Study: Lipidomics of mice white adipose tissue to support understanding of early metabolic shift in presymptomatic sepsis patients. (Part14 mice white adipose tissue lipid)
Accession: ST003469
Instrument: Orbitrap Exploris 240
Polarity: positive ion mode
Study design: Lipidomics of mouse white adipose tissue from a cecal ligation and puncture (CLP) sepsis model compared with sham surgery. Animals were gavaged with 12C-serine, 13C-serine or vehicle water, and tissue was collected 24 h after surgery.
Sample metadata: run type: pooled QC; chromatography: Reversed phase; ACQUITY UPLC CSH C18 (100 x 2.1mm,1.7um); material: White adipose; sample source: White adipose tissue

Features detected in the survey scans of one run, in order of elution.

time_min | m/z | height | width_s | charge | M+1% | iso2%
7.38 | 748.527 | 1.2e6 | 8 | 1 | 54 | -
7.38 | 804.266 | 8.6e5 | 11 | - | - | -
7.39 | 650.536 | 9.8e5 | 6 | 1 | 47 | -
7.40 | 559.433 | 8.4e5 | 6 | 1 | 35 | -
7.40 | 575.408 | 6.8e5 | 5 | 1 | 33 | -
7.40 | 984.237 | 6.4e5 | 8 | - | - | -
7.41 | 554.478 | 1.2e6 | 7 | 1 | 38 | -
7.41 | 582.473 | 8.7e5 | 8 | 1 | 37 | -
7.44 | 1063.222 | 9.5e5 | 28 | - | - | -
7.47 | 705.591 | 5.0e6 | 9 | 1 | 53 | 19
7.47 | 704.558 | 1.1e6 | 11 | - | - | -
7.47 | 659.527 | 7.9e5 | 5 | - | - | -
7.48 | 761.274 | 9.1e5 | 4 | - | - | -
7.50 | 819.265 | 5.1e6 | 7 | 1 | 53 | 21
7.50 | 972.168 | 9.9e5 | 10 | 1 | 83 | 85
7.50 | 596.223 | 6.2e5 | 41 | - | - | -
7.51 | 879.242 | 3.1e6 | 8 | - | - | -
7.51 | 864.230 | 3.0e6 | 7 | 1 | 77 | -
7.51 | 788.233 | 2.7e6 | 8 | 1 | 73 | 50
7.51 | 912.199 | 2.5e6 | 9 | - | - | -
7.51 | 866.239 | 2.4e6 | 8 | 1 | 69 | 56
7.51 | 761.111 | 1.3e6 | 5 | 1 | 67 | -
7.51 | 841.153 | 7.6e5 | 7 | - | - | -
7.51 | 858.130 | 7.4e5 | 8 | - | - | -
7.51 | 861.236 | 6.5e5 | 5 | - | - | -
7.52 | 790.537 | 5.8e6 | 9 | 1 | 52 | 20
7.52 | 536.504 | 2.1e6 | 7 | 1 | 40 | -
7.52 | 834.219 | 2.0e6 | 7 | 1 | 77 | -
7.52 | 830.567 | 7.7e5 | 14 | - | - | -
7.52 | 843.156 | 7.5e5 | 10 | - | - | -
7.53 | 897.277 | 6.6e6 | 8 | 1 | 53 | -
7.53 | 858.229 | 3.1e6 | 8 | 1 | 39 | 14
7.53 | 801.160 | 2.2e6 | 14 | - | - | -
7.53 | 802.161 | 1.9e6 | 8 | 1 | 72 | 32
7.53 | 518.493 | 1.6e6 | 8 | 1 | 39 | -
7.53 | 892.256 | 1.3e6 | 8 | - | - | -
7.53 | 823.177 | 1.0e6 | 7 | 1 | 30 | -
7.53 | 815.214 | 7.9e5 | 9 | - | - | -
7.53 | 842.155 | 6.9e5 | 8 | - | - | -
7.54 | 878.242 | 3.1e6 | 8 | - | - | -
